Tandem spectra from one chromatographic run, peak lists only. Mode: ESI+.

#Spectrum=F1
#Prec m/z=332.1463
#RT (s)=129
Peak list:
105.022|999 117.062|90 123.036|126
132.033|88 133.033|107 149.050|596
150.054|205 154.080|105 157.026|110
158.915|69 191.848|88 195.108|69
198.894|72 205.075|93 211.884|114
213.037|88 244.903|77 245.065|76
255.020|126 268.191|122 307.155|83
330.308|74

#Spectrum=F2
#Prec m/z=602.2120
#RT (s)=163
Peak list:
101.055|171 104.041|323 129.092|313
195.075|184 201.101|415 229.100|291
237.080|201 241.073|169 265.080|256
285.179|171 295.148|174 338.132|201
339.131|288 344.123|301 352.144|184
355.119|164 362.135|999 363.147|226
384.737|164 413.213|162 547.223|164
552.051|162

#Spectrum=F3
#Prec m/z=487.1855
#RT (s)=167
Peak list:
110.056|107 116.031|105 129.054|107
143.103|99 150.050|99 167.074|205
195.068|115 200.136|105 241.070|186
246.767|113 247.106|999 248.106|140
269.127|105 286.998|118 288.117|99
298.957|99 316.153|98 324.038|127
333.158|102 339.142|104 357.141|101
366.119|98

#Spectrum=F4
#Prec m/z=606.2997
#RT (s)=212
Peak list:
116.058|197 146.177|186 147.898|179
173.120|298 185.118|250 213.081|256
229.270|179 230.108|999 231.110|503
242.149|176 263.132|184 267.063|173
284.160|189 317.098|176 318.139|163
329.174|189 346.145|170 374.177|165
379.215|221 526.270|298 540.261|176
544.608|179

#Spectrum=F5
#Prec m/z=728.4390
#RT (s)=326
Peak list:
149.086|205 181.061|158 335.211|165
337.102|169 357.198|213 361.198|282
362.200|211 363.214|532 364.213|203
369.130|181 375.211|999 376.216|337
377.225|260 387.214|240 391.242|682
392.248|404 411.114|185 413.225|540
415.226|219 416.245|162 441.243|160
443.241|197

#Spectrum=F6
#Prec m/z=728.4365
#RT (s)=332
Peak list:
101.009|140 149.089|195 221.123|134
223.120|130 357.862|138 359.181|185
361.210|211 362.180|146 363.212|999
364.213|231 365.216|183 387.216|670
388.226|249 391.241|961 392.245|140
403.248|155 413.226|211 415.245|606
416.247|213 428.229|150 431.233|152
465.279|132

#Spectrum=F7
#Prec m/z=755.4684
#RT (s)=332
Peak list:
156.031|59 165.086|59 221.922|59
263.120|77 360.836|59 363.212|386
385.220|74 387.122|66 387.213|125
388.217|60 389.226|117 391.242|207
392.246|140 397.213|75 413.226|207
414.231|156 415.246|999 416.244|242
417.259|116 419.250|91 445.260|59
736.244|60

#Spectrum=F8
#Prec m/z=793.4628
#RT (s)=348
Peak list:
227.166|246 253.185|141 313.212|141
319.150|139 349.254|159 356.171|170
387.212|235 389.227|419 399.197|208
403.244|414 407.235|150 413.226|999
414.233|627 415.239|311 416.244|148
427.226|170 429.229|526 430.233|155
441.243|168 445.254|197 639.371|206
761.420|143

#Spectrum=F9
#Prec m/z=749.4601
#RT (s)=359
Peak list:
235.089|59 339.194|62 345.208|54
359.216|126 360.217|84 381.203|59
383.216|380 384.221|227 387.206|96
389.227|681 389.265|495 390.230|197
390.273|154 391.244|246 392.247|56
411.213|112 412.218|82 413.228|999
414.234|287 415.242|90 425.228|132
427.246|90

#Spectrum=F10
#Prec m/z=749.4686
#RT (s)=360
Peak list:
275.122|54 359.218|155 360.214|66
367.225|71 381.200|89 382.195|71
383.218|242 384.220|157 388.208|82
389.227|503 390.232|259 391.238|90
411.211|260 412.220|101 413.227|999
414.232|170 415.243|276 416.250|66
417.256|80 427.247|55 429.224|55
429.253|83

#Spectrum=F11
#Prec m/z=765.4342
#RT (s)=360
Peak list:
274.765|169 359.216|858 360.225|231
373.233|231 383.220|218 389.228|691
391.243|297 397.154|176 397.231|999
401.227|253 405.202|625 405.254|180
411.213|271 413.227|436 415.238|172
425.225|724 427.231|286 429.222|453
429.255|533 430.225|357 430.258|449
431.203|288

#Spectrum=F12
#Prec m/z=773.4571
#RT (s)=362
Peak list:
245.112|49 249.104|28 373.243|35
379.181|28 381.200|37 383.217|441
384.223|46 385.231|41 389.229|40
397.235|50 401.227|37 405.205|46
405.258|41 408.226|31 411.213|185
412.217|72 413.229|999 413.324|29
414.231|312 415.242|183 416.248|56
429.219|35

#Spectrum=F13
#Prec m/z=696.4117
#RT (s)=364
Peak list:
149.089|223 159.070|210 163.102|190
213.123|203 217.128|262 293.150|243
309.183|243 323.192|210 325.175|238
337.103|472 338.106|201 351.192|307
357.196|271 359.219|999 360.221|514
361.231|532 362.239|227 365.203|218
381.202|247 383.222|668 411.207|220
569.322|196

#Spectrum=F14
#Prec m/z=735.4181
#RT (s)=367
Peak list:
191.108|287 330.164|161 334.047|163
359.216|500 373.198|844 374.200|171
375.189|169 377.230|254 383.219|525
384.221|220 385.230|263 389.225|240
395.217|407 396.213|195 396.237|216
397.160|165 397.233|999 398.237|336
399.189|279 399.245|275 413.229|423
415.237|214

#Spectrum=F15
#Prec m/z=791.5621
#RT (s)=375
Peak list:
276.336|19 311.810|18 368.284|26
389.264|999 390.266|316 391.271|41
401.226|42 405.240|53 406.241|18
407.274|420 408.278|118 409.283|26
411.241|60 412.241|28 413.228|36
414.232|22 423.238|82 424.238|30
425.230|36 429.217|18 429.262|34
443.271|21

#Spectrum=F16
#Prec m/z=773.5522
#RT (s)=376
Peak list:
349.274|23 367.284|35 368.280|26
379.250|24 387.248|40 389.265|999
390.267|342 391.239|38 391.271|48
395.219|54 396.218|28 397.227|60
401.228|61 405.240|58 407.276|144
408.277|28 409.279|24 411.246|30
413.230|41 421.259|30 423.239|29
425.229|27

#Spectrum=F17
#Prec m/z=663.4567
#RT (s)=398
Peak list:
107.038|31 173.127|49 187.130|32
251.937|39 317.208|54 317.951|34
318.217|41 319.216|42 325.209|180
326.212|87 327.224|34 337.104|31
341.207|67 342.206|47 343.222|999
344.226|240 345.191|31 345.237|114
346.239|34 359.186|34 369.238|37
389.305|34

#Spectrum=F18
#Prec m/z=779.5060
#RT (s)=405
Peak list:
107.078|56 245.108|51 269.133|55
299.982|56 366.960|52 367.223|51
369.204|72 370.203|71 373.230|236
374.240|65 397.234|830 397.290|58
398.235|368 399.242|92 401.232|59
405.260|999 405.319|71 406.260|268
407.271|69 427.245|63 429.255|100
430.270|60

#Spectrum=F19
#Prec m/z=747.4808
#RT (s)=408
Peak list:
67.062|59 183.030|59 183.055|59
187.100|62 233.115|65 250.094|59
324.249|62 371.161|141 371.228|57
372.188|57 373.236|645 374.238|125
375.203|60 375.245|89 395.218|104
397.234|999 398.237|420 401.203|68
417.231|57 425.756|59 583.460|59
661.352|57

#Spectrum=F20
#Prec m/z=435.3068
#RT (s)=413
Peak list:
120.084|162 127.060|183 136.059|143
137.030|138 145.092|143 158.099|136
189.161|155 203.136|164 206.105|138
209.072|145 210.047|174 210.151|155
219.115|141 295.165|188 347.140|160
387.216|192 395.218|150 415.191|152
417.293|999 418.312|232 419.297|138
433.253|150

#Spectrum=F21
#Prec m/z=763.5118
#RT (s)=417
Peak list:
349.267|56 371.254|843 371.305|37
372.256|215 373.259|40 389.264|588
390.267|178 391.271|51 393.200|58
393.237|32 394.237|52 395.220|187
395.250|158 396.221|138 396.260|50
397.232|999 397.282|50 398.235|220
399.247|264 400.253|60 417.298|40
446.327|37

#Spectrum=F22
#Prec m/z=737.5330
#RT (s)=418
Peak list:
279.161|15 303.191|18 323.140|15
349.276|20 353.247|24 367.223|20
369.234|21 371.255|999 372.259|325
373.259|83 375.251|29 387.221|64
388.223|22 389.159|20 389.265|995
390.266|246 391.267|49 393.196|20
393.227|19 405.231|41 408.213|18
423.254|22

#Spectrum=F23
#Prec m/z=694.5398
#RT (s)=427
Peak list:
107.078|59 169.009|51 179.140|82
245.130|64 315.155|51 318.242|49
335.244|48 336.136|50 337.102|622
338.103|151 339.153|55 346.273|105
349.270|999 349.336|60 350.005|50
350.274|435 351.278|84 367.230|48
369.235|86 381.238|244 383.248|63
415.179|52

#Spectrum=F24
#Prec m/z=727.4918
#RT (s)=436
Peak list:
91.041|130 157.113|130 159.114|146
171.099|146 179.138|138 296.811|171
309.221|134 349.270|134 352.909|159
352.965|128 358.212|138 365.128|234
366.229|140 369.240|295 369.829|187
370.252|167 371.246|173 381.237|999
382.240|372 383.241|134 501.420|145
509.500|132

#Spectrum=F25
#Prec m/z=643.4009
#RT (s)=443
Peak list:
134.060|36 150.126|38 181.080|35
187.141|40 243.059|35 245.828|35
293.167|46 325.197|106 341.176|999
342.181|294 343.180|52 343.959|37
357.236|49 359.190|88 376.114|37
409.230|35 413.318|35 417.300|40
473.302|43 515.391|35 522.196|40
641.449|36

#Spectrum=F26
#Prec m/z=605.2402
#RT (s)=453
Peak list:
113.013|217 142.117|142 187.067|142
201.129|201 211.035|189 295.110|166
302.128|135 399.287|145 408.173|138
417.299|163 475.246|163 487.266|175
488.203|159 501.126|147 501.223|215
545.228|226 561.258|236 573.209|210
586.109|135 591.295|177 603.397|159
605.237|999

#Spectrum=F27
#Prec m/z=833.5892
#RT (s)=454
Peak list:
124.073|89 315.063|93 342.920|99
391.177|114 399.283|90 417.299|93
418.300|87 419.304|147 421.271|654
421.350|96 422.268|390 437.934|108
439.220|160 439.279|999 440.284|218
526.447|98 541.296|107 542.341|89
647.181|87 649.433|90 776.895|95
809.052|95

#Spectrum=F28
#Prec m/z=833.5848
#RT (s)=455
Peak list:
202.086|148 246.033|113 251.155|121
307.891|108 314.779|108 327.111|113
376.248|110 381.252|131 399.282|256
417.289|136 421.020|106 421.267|317
422.269|230 422.302|108 439.276|999
440.283|140 453.211|115 457.806|104
475.250|127 497.253|129 510.842|106
585.291|135

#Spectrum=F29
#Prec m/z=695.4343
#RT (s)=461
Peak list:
111.114|55 239.117|55 253.014|44
256.072|45 296.176|43 337.103|146
338.103|82 345.158|45 346.163|43
349.269|80 351.219|56 352.218|83
367.193|999 368.194|218 368.248|52
369.190|47 369.228|109 373.206|111
379.222|46 385.204|50 433.147|43
695.443|47

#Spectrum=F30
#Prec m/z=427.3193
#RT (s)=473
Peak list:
99.066|186 121.054|307 135.068|244
138.021|191 161.086|221 169.090|315
171.110|249 189.084|999 190.998|247
203.101|302 207.110|191 209.126|352
213.122|259 215.099|382 235.138|237
243.127|272 283.168|269 325.293|211
340.843|209 370.219|226 392.303|211
409.305|242

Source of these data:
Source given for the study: Porites
MS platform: maXis
Method: maXis QTOF
Dataset: Coral Interface Metabolomics
